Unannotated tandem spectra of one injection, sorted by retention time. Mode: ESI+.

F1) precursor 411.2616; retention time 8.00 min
mz = [411.262,119.090,294.244,187.159,175.160,310.269,296.267,155.078,250.263,356.281,114.094,338.266,374.278,409.187,409.259,241.219,199.148,282.324,355.271,140.043,159.115,118.084];
height = [100.0,5.5,3.7,3.6,3.5,3.4,3.2,3.1,3.1,3.1,3.1,3.0,3.0,3.0,2.8,2.6,2.6,2.6,2.6,2.6,2.6,2.5];

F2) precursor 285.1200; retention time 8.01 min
mz = [201.059,95.090,107.090,135.048,270.285,147.120,115.058,171.048,240.277,105.075,121.107,143.053,202.062,137.137,109.107,160.051,135.122,159.046,177.056,123.124,252.274,268.080];
height = [100.0,92.3,44.0,43.1,42.9,40.2,38.2,34.5,34.3,30.2,27.6,25.5,25.0,21.0,20.3,18.7,18.3,17.2,16.0,15.6,14.9,14.0];

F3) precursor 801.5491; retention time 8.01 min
mz = [411.262,413.276,412.264,414.280,437.204,409.184];
height = [100.0,58.1,32.9,15.9,6.5,3.2];

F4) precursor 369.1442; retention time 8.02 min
mz = [177.060,145.033,161.064,253.093,117.037,285.120,149.064,146.038,178.063,151.079,136.056,225.097,137.063,219.069,221.066,175.082,254.098];
height = [100.0,75.0,22.5,20.9,20.0,18.2,10.9,9.7,9.4,9.0,8.2,7.5,6.0,5.5,4.0,3.7,3.2];

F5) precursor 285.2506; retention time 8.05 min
mz = [95.090,107.089,91.058,109.105,93.073,105.075,121.106,135.123,133.106,201.058,149.137,119.090,96.093,202.059,110.107,123.120,97.067,147.120,92.060,115.058,137.137,150.137];
height = [100.0,55.0,47.2,40.8,35.9,33.7,30.9,24.7,24.6,22.4,19.7,19.5,16.2,13.2,12.6,12.5,12.3,12.1,11.2,9.2,9.0,8.6];

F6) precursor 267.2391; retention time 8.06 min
mz = [109.106,95.089,107.090,149.138,135.121,119.091,93.076,133.106,91.059,147.122,135.088,121.102,105.074,137.138,108.096,175.024,249.225,161.138,110.841,197.060,191.184,145.034];
height = [100.0,95.8,81.2,74.3,64.6,61.1,49.3,39.6,37.7,37.3,28.6,28.4,26.3,25.0,23.4,23.0,21.5,20.1,19.5,19.3,18.8,18.4];

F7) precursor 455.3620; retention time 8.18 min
mz = [189.170,201.168,191.184,413.276,149.136,187.153,203.187,147.122,175.155,109.103,119.089,177.169,159.122,247.175,145.105,121.104,205.201,137.137,164.156,133.103,202.171,231.133];
height = [100.0,96.4,86.9,75.6,54.0,44.2,41.5,40.3,36.3,33.2,31.8,30.9,30.6,30.1,28.3,27.5,27.1,26.1,25.6,25.4,25.2,24.6];

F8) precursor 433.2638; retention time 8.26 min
mz = [135.083,119.090,433.267,120.091,107.090,91.058,215.185,271.256,166.043,136.084,270.248,331.227,159.121,357.304,368.329,303.116,131.088,265.157,381.284,237.224,105.072,374.253];
height = [100.0,92.6,53.4,36.8,29.7,26.5,23.5,16.8,16.5,14.5,14.4,13.8,13.4,13.4,13.3,12.9,12.6,12.6,12.6,12.4,12.2,11.7];

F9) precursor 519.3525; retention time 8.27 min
mz = [519.354,141.070,517.389,121.107,417.319,418.323,173.133,354.288,501.326,207.067,379.234,356.300,370.306,459.340,155.063,161.130,341.227,198.138,118.064,469.766,142.103,237.160];
height = [100.0,81.7,23.6,23.3,19.4,15.0,14.8,13.4,13.3,12.1,11.3,11.2,11.1,11.0,10.3,10.1,10.0,9.8,9.7,9.6,9.5,8.9];

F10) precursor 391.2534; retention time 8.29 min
mz = [147.121,325.261,145.104,213.167,371.266,353.254,391.253,199.152,243.146,185.134,307.245,105.072,229.163,197.140,133.104,175.154,335.243,161.136,319.243,253.161,119.088,148.123];
height = [100.0,55.6,48.8,34.1,33.4,32.4,32.1,26.6,26.4,25.0,23.7,22.0,21.0,20.9,20.5,19.9,19.9,18.8,18.4,18.2,18.1,18.1];

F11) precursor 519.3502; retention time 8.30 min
mz = [141.070,519.352,237.150,517.192,417.311,517.367,142.070,224.182,460.334,486.407,184.071,273.232,332.234,119.089,211.183,391.203,241.091,199.115,459.324,163.116,255.143,333.725];
height = [100.0,76.3,25.9,23.4,20.0,19.2,16.7,16.7,14.9,14.4,13.9,13.8,13.6,13.2,13.2,12.5,12.4,12.2,12.1,11.5,11.5,11.5];

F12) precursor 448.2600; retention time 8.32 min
mz = [132.014,136.066,192.039,388.243,131.088,448.260,139.054,285.265,402.256,133.020,145.103,403.257,343.240,173.134,117.078,121.043,401.320,342.231,129.070,109.105,147.119,119.089];
height = [100.0,53.5,48.0,47.8,46.7,42.3,40.6,40.4,37.1,35.6,35.6,32.4,31.4,27.1,24.4,23.6,22.9,22.7,22.5,22.3,22.3,22.1];

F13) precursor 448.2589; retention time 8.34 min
mz = [132.015,139.054,135.120,403.258,388.242,145.106,159.121,146.030,136.064,192.032,118.079,131.022,239.267,165.058,107.084,342.234,281.301,160.046,105.069,430.297,121.072,179.107];
height = [100.0,44.4,44.0,39.2,36.4,31.4,30.5,28.6,28.4,25.5,22.3,22.3,22.1,21.9,21.7,20.8,20.2,19.8,19.4,18.7,17.3,17.1];

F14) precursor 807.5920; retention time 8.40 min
mz = [415.292,416.294,433.301,357.287,417.298,434.308,413.277];
height = [100.0,29.7,13.4,7.3,4.9,3.9,3.9];

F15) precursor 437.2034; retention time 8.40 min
mz = [437.204,435.279,335.262,375.260,333.246,303.130,357.291,195.124,195.144,131.087,213.169,160.100,161.138,187.155,146.107,203.181,223.180,377.275,141.067,299.262,144.098,384.327];
height = [100.0,46.4,10.3,9.9,9.7,8.8,8.1,7.0,6.7,6.6,6.6,6.5,6.5,6.4,6.0,6.0,5.8,5.7,5.6,5.5,5.1,5.1];

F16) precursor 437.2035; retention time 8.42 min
mz = [437.202,435.279,303.127,333.246,357.245,375.263,133.106,335.260,107.092,138.095,359.259,377.278,187.158,295.189,321.168,358.306,229.209,131.089,356.273,149.138,150.099,401.365];
height = [100.0,41.2,10.0,6.8,5.1,5.1,4.9,4.8,4.7,4.5,4.1,4.0,4.0,4.0,3.8,3.6,3.5,3.3,3.3,3.2,3.2,3.1];

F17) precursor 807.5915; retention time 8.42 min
mz = [415.290,413.277,416.295,414.280,433.302,417.299,437.201,357.286];
height = [100.0,31.2,27.8,10.2,8.6,6.3,6.0,4.7];

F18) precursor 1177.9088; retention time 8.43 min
mz = [357.287,358.290,375.298,785.610,339.274,376.296,786.617,393.308,155.074,767.592,229.204,359.293,167.108,786.543];
height = [100.0,24.1,16.5,14.1,8.6,6.3,5.0,4.5,4.2,4.2,4.0,3.5,3.3,3.3];

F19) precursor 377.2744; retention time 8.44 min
mz = [357.285,377.276,135.120,215.184,175.153,107.089,147.119,109.103,161.137,149.135,261.194,358.289,121.104,119.090,133.104,201.167,187.153,189.166,339.271,321.263,163.152,195.145];
height = [100.0,64.6,46.4,45.9,41.9,41.1,40.4,36.6,33.6,32.4,31.4,30.0,29.5,29.3,28.0,27.6,25.6,25.1,23.5,23.1,23.0,21.9];

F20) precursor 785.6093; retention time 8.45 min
mz = [357.286,358.290,355.269,339.276,373.282,356.275,321.265,337.257,359.292,375.297,215.184,243.217];
height = [100.0,22.9,11.2,10.2,7.5,4.4,4.2,4.1,4.0,3.8,3.7,3.3];

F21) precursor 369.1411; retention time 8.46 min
mz = [177.059,145.032,161.063,253.091,285.118,178.064,225.094,149.063,136.054,146.037,219.068,117.036,137.060,151.080,147.119,119.088,286.117,355.274,179.068,259.102,254.097,115.057];
height = [100.0,47.9,29.0,26.2,16.3,14.5,11.9,10.1,8.9,8.7,7.7,6.4,6.4,6.0,6.0,5.6,5.0,5.0,5.0,5.0,4.4,4.2];

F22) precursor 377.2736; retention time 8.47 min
mz = [377.275,357.286,135.120,147.120,161.136,121.104,215.182,133.105,163.151,159.122,105.072,187.153,149.136,358.283,175.151,243.216,321.258,211.153,145.103,201.169,109.105,235.174];
height = [100.0,92.1,83.1,67.4,65.7,53.9,47.9,46.9,45.6,45.0,43.7,43.6,39.8,34.4,29.8,29.5,29.2,28.6,28.3,28.1,27.8,27.8];

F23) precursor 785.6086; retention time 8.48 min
mz = [357.286,358.289,355.269,339.275,373.282,359.293,340.284,135.119,189.167,356.272,395.288];
height = [100.0,28.0,13.4,9.0,5.1,4.8,4.4,3.4,3.2,3.0,3.0];

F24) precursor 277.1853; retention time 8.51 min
mz = [137.062,105.072,225.134,128.066,95.094,119.051,169.103,175.115,133.103,119.091,149.021,147.122,121.063,170.138,171.092,152.945,170.089,133.067,117.072,97.996,144.963,107.084];
height = [100.0,34.6,30.3,21.6,20.2,19.8,18.9,18.9,18.1,17.7,17.5,15.4,15.3,14.9,14.6,14.2,14.0,13.9,13.5,13.3,12.8,12.6];

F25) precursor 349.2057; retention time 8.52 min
mz = [349.204,123.049,201.168,302.707,167.041,121.069,322.334,202.054,244.075,129.085,327.224,213.125,347.203,225.986,330.146,211.112,137.133,142.006,165.017,132.093,139.082,128.061];
height = [100.0,15.4,10.9,10.5,9.8,9.2,9.0,8.9,8.9,8.8,8.8,8.7,8.6,8.4,8.4,8.3,8.2,8.2,8.1,7.9,7.9,7.8];

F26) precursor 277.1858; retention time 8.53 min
mz = [137.063,135.084,119.086,147.081,147.119,219.063,170.961,109.069,149.027,159.114,131.052,129.076,173.135,225.031,95.109,138.065,216.130,138.993,111.046,135.122,175.113,184.091];
height = [100.0,26.5,24.6,24.6,20.5,18.5,17.3,16.6,16.6,16.5,16.1,15.1,15.1,15.1,15.0,14.5,14.0,13.8,13.6,13.6,13.5,13.5];

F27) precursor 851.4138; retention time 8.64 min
mz = [437.202,438.208,435.272,439.206,436.290,299.265,156.082,263.134,285.249,215.140,438.292,189.167];
height = [100.0,27.3,10.2,9.3,4.2,4.2,3.8,3.7,3.7,3.5,3.3,3.2];

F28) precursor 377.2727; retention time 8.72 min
mz = [161.137,375.259,357.285,377.270,147.120,135.120,149.135,201.166,175.150,107.090,105.072,133.104,247.175,109.105,151.121,215.182,145.105,358.287,192.145,196.149,203.145,195.143];
height = [100.0,97.6,97.1,69.2,52.1,49.2,42.7,41.6,41.2,39.4,33.7,32.6,32.4,31.8,30.0,29.4,28.8,27.5,26.3,25.9,25.5,25.3];

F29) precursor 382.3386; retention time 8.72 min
mz = [104.074,155.075,382.335,239.187,170.075,158.110,151.076,120.046,135.139,131.912,131.093,109.104,239.110,256.110,335.222,171.085,132.070,241.832,353.184,144.079,161.137,317.144];
height = [100.0,24.9,20.4,20.2,18.3,15.3,15.1,15.0,14.4,14.2,13.8,13.5,13.5,13.5,13.5,13.3,13.1,13.1,13.1,12.9,12.9,12.7];

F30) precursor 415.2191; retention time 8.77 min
mz = [119.089,135.083,107.088,105.072,120.092,133.071,413.269,399.334,145.106,91.059,117.075,173.108,157.101,159.119,175.111,201.169,203.179,149.135,173.132,95.089,109.109,313.216];
height = [100.0,25.3,19.6,13.0,12.8,10.1,8.6,8.6,8.4,5.5,5.4,5.2,5.2,5.1,5.1,4.9,4.9,4.6,4.5,4.2,4.2,4.2];

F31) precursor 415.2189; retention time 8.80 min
mz = [119.088,135.083,107.089,120.091,133.063,399.330,413.274,117.070,93.075,104.066,105.077,163.148,91.058,175.114,397.310,149.138,354.328,260.102,161.143,413.336,54.048,129.062];
height = [100.0,28.0,24.4,13.2,11.0,8.6,7.7,7.3,6.6,6.3,6.3,6.2,5.7,5.5,5.4,5.1,5.1,4.9,4.9,4.8,4.5,4.5];

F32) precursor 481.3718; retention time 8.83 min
mz = [203.106,165.092,149.103,132.069,191.110,137.099,364.329,157.105,208.106,189.132,427.349,161.096,185.096,261.097,238.259,307.286,438.146,184.078,391.237,478.287,161.136,212.108];
height = [100.0,47.7,36.5,32.1,31.1,28.1,24.4,21.2,18.7,18.5,17.4,16.2,16.1,15.7,15.0,15.0,14.5,14.3,14.3,13.8,13.6,13.5];

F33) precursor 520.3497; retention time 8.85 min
mz = [184.077,104.110,520.350,125.002,185.077,147.118,349.207,258.112,139.051,331.210,502.336,159.116,502.443,338.278,337.276];
height = [100.0,22.5,16.1,11.0,9.2,4.4,4.3,4.1,3.5,3.5,3.5,3.4,3.4,3.2,3.1];

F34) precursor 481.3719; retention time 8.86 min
mz = [203.107,165.094,98.981,132.069,149.137,157.102,364.330,184.120,128.109,307.288,189.130,306.291,334.198,149.100,419.309,201.169,137.098,166.094,307.162,147.115,231.139,197.022];
height = [100.0,39.9,25.3,22.5,22.3,20.4,16.1,15.1,13.8,13.0,12.7,12.1,12.0,11.6,11.6,11.3,10.9,10.9,10.8,10.4,10.4,10.3];

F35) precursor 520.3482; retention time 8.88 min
mz = [184.077,185.079,520.346,196.113,104.110,125.004,184.113,502.333,518.347,175.110,121.105,215.144,95.088,105.115,331.194,114.095,172.061,195.087,365.206,517.360,258.112,135.118];
height = [100.0,14.6,14.0,12.3,12.2,10.2,8.6,8.1,6.1,5.5,5.4,5.4,5.3,5.2,5.1,4.9,4.4,4.4,4.3,4.3,4.2,4.2];

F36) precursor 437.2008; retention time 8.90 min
mz = [437.205,142.090,160.099,435.274,98.989,352.254,349.214,169.090,435.320,98.062,121.105,159.119,311.147,264.275,155.012,189.136,219.178,158.112,175.115,377.270,408.237,421.367];
height = [100.0,38.5,32.5,26.0,25.7,24.9,19.1,16.8,16.2,16.0,15.5,15.2,14.6,14.0,13.9,12.0,11.6,11.5,11.5,11.2,11.2,11.2];

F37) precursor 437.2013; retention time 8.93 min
mz = [160.100,142.089,437.199,101.063,161.104,165.093,155.016,303.126,105.071,158.101,98.989,349.214,143.091,435.277,114.092,145.104,339.274,361.272,349.242,330.276,264.267,393.237];
height = [100.0,71.9,48.1,21.6,20.2,14.9,11.6,11.2,10.0,9.5,9.1,8.5,8.5,8.3,8.2,7.9,7.7,7.4,7.0,6.7,6.4,6.2];

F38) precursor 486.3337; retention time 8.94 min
mz = [208.066,149.031,166.055,326.303,144.069,116.037,121.105,219.136,191.187,280.307,177.133,327.309,302.292,233.155,155.016,157.082,187.153,126.096,267.216,245.158,261.181,329.197];
height = [100.0,58.4,52.9,52.5,49.0,38.0,27.7,26.0,24.8,22.7,21.9,21.1,20.9,20.0,19.8,19.6,19.6,18.8,17.8,17.6,16.9,16.5];

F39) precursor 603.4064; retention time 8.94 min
mz = [122.075,603.406,283.127,349.241,178.089,601.382,325.148,144.052,136.080,456.351,170.054,145.066,133.108,168.106,139.099,155.075,265.121,326.157,279.193,123.079,392.661,284.136];
height = [100.0,66.1,27.0,25.1,23.4,22.6,17.0,16.3,15.6,14.1,14.0,13.9,13.7,13.5,13.4,13.3,13.3,12.2,11.8,11.1,11.1,10.5];

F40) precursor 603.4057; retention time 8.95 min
mz = [603.404,122.075,283.128,115.024,178.087,265.119,160.080,279.193,325.143,166.058,601.433,167.097,279.138,302.141,123.080,247.148,257.148,304.277,456.351,303.275,326.151,165.058];
height = [100.0,88.6,35.3,26.0,22.3,20.1,19.8,15.8,15.6,15.0,14.1,12.9,12.5,12.5,11.4,11.0,10.0,10.0,10.0,9.9,9.6,9.5];

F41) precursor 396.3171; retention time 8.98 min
mz = [118.054,155.071,379.337,174.115,335.272,197.138,128.109,183.121,135.043,394.198,189.166,351.173,98.981,299.258,170.096,175.078,299.217,134.098,174.095,189.041,111.050,154.945];
height = [100.0,20.1,13.7,13.3,12.2,10.3,9.7,9.1,8.2,8.2,8.1,8.1,7.9,7.8,7.6,7.6,7.4,7.3,7.3,7.3,7.2,7.2];

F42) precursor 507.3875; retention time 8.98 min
mz = [231.138,505.372,229.123,185.097,114.096,116.074,203.106,507.381,185.135,160.097,147.123,113.066,129.105,364.327,152.061,437.193,184.073,137.102,232.143,350.307,174.113,455.317];
height = [100.0,35.3,29.2,17.2,17.0,13.6,12.9,12.6,10.9,10.7,10.5,10.4,10.1,10.0,9.2,8.8,8.6,8.5,8.1,8.1,7.9,7.8];

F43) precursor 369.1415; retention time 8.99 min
mz = [177.057,145.031,253.090,285.114,161.060,178.061,146.035,136.056,221.067,145.068,151.079,147.045,175.082,117.037,175.104,135.121,149.065,143.050,199.078,286.133,177.091,151.040];
height = [100.0,65.7,28.4,27.0,22.8,21.9,16.5,15.1,14.7,13.4,13.4,12.6,11.6,10.9,10.6,10.3,10.1,9.6,9.6,8.7,8.3,8.2];

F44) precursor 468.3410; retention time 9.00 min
mz = [190.074,126.059,299.263,172.065,144.069,189.092,151.078,98.062,191.082,157.098,132.069,187.149,123.121,130.055,176.091,125.065,465.809,163.074,159.081,283.167,273.106,233.158];
height = [100.0,74.2,39.3,29.2,23.8,22.0,16.1,15.9,13.1,11.0,10.9,10.8,10.3,10.2,9.9,9.5,9.1,9.0,8.5,8.3,8.1,8.0];

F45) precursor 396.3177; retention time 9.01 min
mz = [118.053,296.299,128.111,156.076,189.123,100.082,109.100,125.059,161.133,174.118,350.322,379.326,224.165,330.251,124.124,319.215,119.092,121.065,273.146,358.299,109.067,135.086];
height = [100.0,30.1,25.4,18.6,11.4,11.3,11.3,10.5,10.5,10.5,9.6,8.6,8.2,8.1,7.9,7.7,7.6,7.6,7.5,7.4,7.3,7.3];

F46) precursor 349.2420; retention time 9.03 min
mz = [349.241,347.221,105.073,271.211,331.311,121.104,165.094,331.270,133.105,171.118,119.091,170.999,150.115,126.127,147.122,179.094,186.926,289.211,125.083,141.057,144.100,105.097];
height = [100.0,20.7,19.6,17.4,17.2,16.4,16.4,14.3,13.8,13.3,12.3,12.3,11.9,11.4,11.4,11.4,11.1,11.1,10.6,10.6,10.6,10.4];

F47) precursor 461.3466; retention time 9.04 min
mz = [461.345,141.069,165.095,142.071,145.104,163.154,149.098,191.147,161.135,109.101,131.086,175.150,202.171,187.150,458.379,177.167,121.102,147.120,181.105,279.131,173.103,459.337];
height = [100.0,64.4,7.0,6.8,5.4,4.8,4.7,4.2,4.2,3.1,3.0,2.9,2.9,2.8,2.7,2.6,2.5,2.5,2.5,2.4,2.3,2.3];

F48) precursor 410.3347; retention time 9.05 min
mz = [132.069,149.100,104.071,98.980,408.355,219.142,159.002,410.336,287.177,114.061,133.071,163.115,351.183,305.187,117.077,288.187,228.145,307.118,370.199,145.107,131.094,157.099];
height = [100.0,22.1,16.9,16.3,16.2,15.2,10.6,9.5,9.3,8.8,8.8,8.8,7.5,7.1,6.9,6.7,6.6,6.6,6.6,6.5,6.3,6.3];

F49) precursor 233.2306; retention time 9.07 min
mz = [135.119,121.104,107.090,149.137,202.181,173.014,91.058,93.072,119.086,233.230,110.109,155.004,150.135,163.148,175.194,154.109,159.120,165.162,190.119,108.096,181.025,196.166];
height = [100.0,42.7,40.0,31.2,21.4,21.0,20.7,20.7,18.5,18.2,17.9,15.9,15.8,13.8,12.5,11.9,10.9,10.6,10.6,10.4,10.4,10.3];

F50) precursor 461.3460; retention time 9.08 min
mz = [461.344,141.069,165.095,149.100,369.255,203.179,107.092,175.148,177.061,145.103,339.170,189.132,176.996,133.107,343.188,313.216,341.190,116.018,444.673,123.116,128.070,109.029];
height = [100.0,74.7,28.2,11.1,7.3,6.9,6.6,6.5,6.5,6.4,6.3,6.0,5.8,5.6,5.6,5.4,5.2,5.1,4.7,4.6,4.6,4.6];

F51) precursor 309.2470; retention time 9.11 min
mz = [95.088,109.103,105.074,309.244,98.977,173.117,93.072,121.101,135.123,193.126,91.057,155.045,96.091,119.093,155.090,225.116,293.216,141.069,167.102,144.081,144.110,171.129];
height = [100.0,66.1,40.5,40.5,33.1,31.3,25.0,24.1,23.5,23.3,20.4,20.0,19.4,19.2,19.0,18.4,17.6,17.4,17.0,16.1,15.7,15.5];

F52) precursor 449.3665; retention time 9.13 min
mz = [172.116,306.238,181.120,163.109,306.738,267.169,171.116,389.235,190.122,154.105,297.230,307.238,189.134,123.088,269.174,193.119,98.981,121.109,165.096,137.060,352.324,285.174];
height = [100.0,82.0,67.1,51.8,37.5,24.9,24.0,19.0,18.9,18.8,17.4,17.2,16.6,14.9,14.9,14.3,14.2,13.6,13.5,12.6,12.4,11.8];

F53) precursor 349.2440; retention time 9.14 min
mz = [349.240,98.979,109.101,192.110,267.172,289.217,287.142,116.061,247.137,331.317,293.179,156.982,172.112,265.151,293.050,161.146,309.150,91.059,135.120,237.119,159.104,136.097];
height = [100.0,16.8,8.3,8.1,7.9,6.2,6.0,5.9,5.8,5.4,5.2,5.1,5.1,5.0,5.0,4.9,4.9,4.9,4.8,4.7,4.6,4.5];

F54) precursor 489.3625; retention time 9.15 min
mz = [192.116,365.206,98.978,346.233,307.164,487.383,201.116,305.181,267.170,326.238,171.109,165.096,172.113,95.089,346.737,325.174,180.113,136.062,385.231,325.217,425.225,234.122];
height = [100.0,76.6,69.2,62.8,57.6,54.5,34.4,29.9,28.5,27.7,26.8,26.5,26.5,25.6,24.7,24.3,23.7,23.3,21.7,21.1,21.0,20.2];

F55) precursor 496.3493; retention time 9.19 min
mz = [184.077,104.109,496.348,125.003,185.080,313.278,217.124,165.092,478.339,118.089,171.117,258.115,105.113];
height = [100.0,20.5,12.0,8.2,6.0,5.1,4.6,4.3,3.9,3.9,3.8,3.6,3.0];

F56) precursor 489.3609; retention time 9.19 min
mz = [487.386,192.112,307.164,98.978,346.236,425.231,116.074,325.177,326.234,201.119,323.181,305.182,347.193,285.186,107.086,187.148,346.738,136.066,181.122,234.126,143.083,163.111];
height = [100.0,61.2,49.5,47.8,41.7,41.0,39.6,37.1,32.2,32.0,31.8,23.6,22.1,21.8,21.4,20.2,19.9,19.7,19.2,18.9,18.7,18.7];

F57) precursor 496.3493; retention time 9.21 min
mz = [184.077,104.110,496.347,125.002,313.278,185.078,478.335,165.093,95.087,171.119,105.112,245.156,258.114,118.086,217.124];
height = [100.0,17.8,11.5,7.6,6.3,6.0,5.6,5.5,4.5,4.5,4.2,4.1,4.0,3.8,3.0];

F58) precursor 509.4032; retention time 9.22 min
mz = [231.139,114.095,189.128,185.132,506.415,160.100,303.273,132.070,364.327,118.090,232.141,392.360,119.090,132.101,143.120,507.421,161.131,365.331,153.094,104.110,259.173,133.104];
height = [100.0,28.2,20.3,17.4,14.4,12.7,12.0,11.9,10.5,10.4,10.3,7.4,6.4,6.2,5.9,5.9,5.9,5.7,5.4,5.0,4.9,4.8];

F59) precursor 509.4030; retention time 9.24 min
mz = [231.138,114.095,185.133,160.099,232.143,213.130,189.127,165.093,118.089,132.066,392.360,364.329,104.111,133.103,303.276,187.153,233.143,105.073,347.197,142.091,259.179,365.202];
height = [100.0,47.2,23.7,15.3,11.9,11.4,11.1,10.5,10.4,9.9,9.6,8.6,8.4,8.1,7.6,6.8,6.6,6.1,5.8,5.6,5.5,5.5];

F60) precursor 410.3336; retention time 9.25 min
mz = [132.068,149.097,189.130,160.101,105.073,155.079,174.106,307.160,114.095,133.102,309.168,355.271,265.124,305.188,158.835,191.110,239.143,268.090,191.003,321.175,306.189,131.089];
height = [100.0,36.4,33.8,28.0,20.6,14.7,13.0,13.0,12.9,12.1,11.9,11.7,11.1,10.8,9.9,9.9,9.9,9.9,9.8,9.8,9.7,9.4];

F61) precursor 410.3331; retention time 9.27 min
mz = [132.068,189.129,104.074,190.127,135.115,203.142,155.067,147.120,149.102,99.047,187.150,133.075,177.011,161.132,347.194,346.284,125.065,178.102,129.111,220.173,307.156,142.088];
height = [100.0,28.6,21.3,17.9,15.8,15.8,15.6,14.9,14.3,13.6,12.9,12.5,12.5,12.1,11.6,11.4,11.0,10.9,10.7,10.7,10.7,9.6];

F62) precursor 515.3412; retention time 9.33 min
mz = [515.342,497.333,137.050,498.330,480.314,355.316,241.123,137.081,221.164,356.306,144.083,347.736,345.209,139.056,486.425,315.140,391.382,327.281,499.348,203.177,113.074,235.063];
height = [100.0,37.3,21.7,10.0,7.5,6.4,6.2,6.0,5.9,5.9,5.6,4.8,4.7,4.6,4.6,4.5,4.5,4.3,4.3,4.3,4.2,4.2];

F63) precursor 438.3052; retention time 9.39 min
mz = [266.289,160.099,114.092,267.291,162.079,284.299,155.011,267.169,364.269,141.069,255.156,323.191,112.076,420.291,145.101,142.026,149.138,169.104,203.184,132.103,438.305,268.172];
height = [100.0,41.7,36.0,33.8,19.8,19.5,17.9,15.0,15.0,12.1,11.3,11.3,10.6,10.0,9.7,9.5,9.5,9.1,8.9,8.8,8.5,8.4];

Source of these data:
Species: Homo sapiens
Mass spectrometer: maXis
Study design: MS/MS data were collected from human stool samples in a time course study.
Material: stool
Method: maXis instrument, MS/MS
Dataset: Human Stool Study from Human Stool
